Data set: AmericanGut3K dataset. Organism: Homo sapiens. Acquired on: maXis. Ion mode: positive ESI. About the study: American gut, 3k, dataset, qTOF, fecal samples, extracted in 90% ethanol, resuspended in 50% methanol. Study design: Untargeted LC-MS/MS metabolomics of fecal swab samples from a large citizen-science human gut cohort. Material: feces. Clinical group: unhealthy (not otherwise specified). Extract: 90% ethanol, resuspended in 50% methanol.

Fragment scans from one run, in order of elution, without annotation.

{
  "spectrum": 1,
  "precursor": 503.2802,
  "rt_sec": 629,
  "m_z": [503.2823, 501.3356, 457.2784, 501.3674, 266.1770, 501.0889, 396.4305, 499.9294, 438.2141, 464.9829, 443.2534, 80.9477, 431.3608, 501.5224, 500.4249, 475.5049, 436.9713, 459.4814, 168.0672, 171.0581, 399.2368, 458.2775, 233.1914],
  "rel": [100, 17, 11, 10, 6, 4, 4, 4, 3, 3, 3, 3, 3, 3, 3, 3, 2, 2, 2, 2, 2, 2, 2]
}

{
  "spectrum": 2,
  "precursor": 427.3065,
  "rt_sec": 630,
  "m_z": [427.3027, 414.3711, 303.2253, 425.3233, 425.1707, 177.0818, 411.2676, 165.0840, 361.8387, 382.2968],
  "rel": [100, 10, 10, 8, 6, 5, 5, 5, 4, 4]
}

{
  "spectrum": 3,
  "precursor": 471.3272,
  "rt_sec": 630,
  "m_z": [471.3286, 469.4243, 351.2108, 269.0010, 393.3096, 469.2005, 289.1693, 317.2323, 468.5469, 405.9525],
  "rel": [100, 6, 5, 4, 4, 4, 3, 3, 3, 3]
}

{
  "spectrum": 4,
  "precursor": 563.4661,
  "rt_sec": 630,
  "m_z": [560.5217, 561.3221, 561.5177, 563.4673, 560.3911, 515.3167, 561.4735, 310.3048, 505.2747, 560.4523, 559.5439, 282.2820, 560.0953, 559.5176, 311.3365],
  "rel": [100, 68, 28, 22, 15, 7, 6, 4, 3, 3, 2, 2, 2, 2, 2]
}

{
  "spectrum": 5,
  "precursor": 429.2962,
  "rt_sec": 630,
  "m_z": [427.3013, 360.9995, 363.1266, 243.0810, 106.9624, 295.1932, 380.9664, 427.1789, 423.1622, 427.2111],
  "rel": [100, 9, 8, 7, 7, 7, 6, 6, 5, 5]
}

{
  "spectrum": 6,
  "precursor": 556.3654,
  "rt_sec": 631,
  "m_z": [553.3532, 556.3668, 311.2949, 554.4337, 529.1572, 513.3439, 109.0975, 188.1013, 433.2646, 435.3000, 539.3393, 553.2735, 281.0495, 467.9466, 320.2170, 535.3307, 312.3045, 553.6389, 553.8471, 283.1566, 198.1234, 315.0056, 331.1746, 355.1833, 554.5416, 171.1205, 299.0602, 414.4108, 479.3198, 469.3196, 83.0843, 295.3106, 457.2278, 457.2664, 553.4183],
  "rel": [100, 56, 50, 40, 38, 37, 24, 24, 22, 21, 21, 20, 19, 19, 18, 18, 18, 18, 18, 17, 16, 16, 15, 15, 15, 14, 13, 13, 13, 12, 12, 12, 12, 12, 12]
}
